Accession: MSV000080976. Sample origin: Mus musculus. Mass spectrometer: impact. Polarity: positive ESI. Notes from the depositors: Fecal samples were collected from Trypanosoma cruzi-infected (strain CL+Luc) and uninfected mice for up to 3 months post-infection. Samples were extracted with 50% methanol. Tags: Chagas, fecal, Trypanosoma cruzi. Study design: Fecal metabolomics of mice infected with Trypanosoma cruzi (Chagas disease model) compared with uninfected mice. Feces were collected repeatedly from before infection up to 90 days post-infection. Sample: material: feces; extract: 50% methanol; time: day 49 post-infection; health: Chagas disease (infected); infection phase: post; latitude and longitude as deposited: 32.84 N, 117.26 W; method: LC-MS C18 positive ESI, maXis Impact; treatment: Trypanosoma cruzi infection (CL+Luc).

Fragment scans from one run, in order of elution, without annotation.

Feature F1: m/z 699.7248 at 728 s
mz,intensity
699.725,100
226.955,15
175.135,8
680.719,8
417.266,7
496.332,7
158.966,6
533.352,6
438.293,6
157.126,6
554.372,5
635.422,5
489.326,5
409.267,5
467.311,5
511.332,5
505.332,5
621.411,5

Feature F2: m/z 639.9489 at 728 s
mz,intensity
637.424,100
438.297,82
467.315,81
496.842,74
447.299,74
583.394,68
504.838,63
117.094,62
505.339,59
409.765,57
87.049,57
438.794,56
533.342,56
496.332,54
504.329,53
446.293,52
157.126,51
417.268,51

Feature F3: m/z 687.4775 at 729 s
mz,intensity
117.097,100
685.469,85
175.134,74
685.217,61
684.960,52
226.953,48
453.291,48
591.397,47
504.338,44
562.372,44
87.047,43
685.706,43
497.329,41
186.128,41
612.925,41
99.085,39
133.091,38
389.251,37

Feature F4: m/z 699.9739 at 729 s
mz,intensity
699.971,100
698.452,20
226.953,16
680.711,13
482.318,8
576.384,7
489.323,7
175.135,7
460.307,7
679.452,6
621.404,6
157.124,6
562.378,6
525.347,6
233.177,6
547.363,6
475.306,6
680.467,6

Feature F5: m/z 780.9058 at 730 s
mz,intensity
467.309,100
438.288,99
525.352,92
409.267,88
496.333,77
447.293,72
737.500,71
554.373,67
117.095,66
380.245,63
621.419,62
563.375,62
186.126,60
496.830,59
679.457,57
505.336,57
438.789,54
467.811,54

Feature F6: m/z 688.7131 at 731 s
mz,intensity
688.709,100
117.094,11
686.773,10
525.347,10
157.123,9
446.287,8
431.278,8
482.315,8
504.325,8
686.437,8
409.265,7
463.290,7
569.376,7
576.380,7
518.345,7
133.089,7
540.350,7
99.085,7

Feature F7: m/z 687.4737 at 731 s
mz,intensity
117.094,100
685.454,59
496.332,47
685.207,47
685.716,45
554.359,45
562.370,42
569.374,40
175.136,38
547.356,38
388.241,37
447.298,37
157.127,37
354.076,37
540.866,34
395.245,33
233.176,33
584.391,33

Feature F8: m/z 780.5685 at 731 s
mz,intensity
467.309,100
438.288,98
496.328,96
409.266,82
525.350,81
447.293,79
117.095,73
554.372,71
380.246,64
737.499,63
679.460,62
389.251,59
496.831,58
186.126,57
467.810,55
505.331,54
621.414,51
525.855,50

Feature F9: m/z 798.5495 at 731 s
mz,intensity
798.550,100
489.325,8
438.288,8
795.538,7
554.375,7
117.094,7
460.298,7
518.345,6
409.268,6
525.349,6
431.282,6
737.503,6
467.308,5
781.531,5
547.364,5
489.826,5
380.241,4
99.085,4

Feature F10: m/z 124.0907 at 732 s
mz,intensity
124.090,100
83.065,31
122.100,25
107.064,11
121.094,6
79.059,4
105.049,4
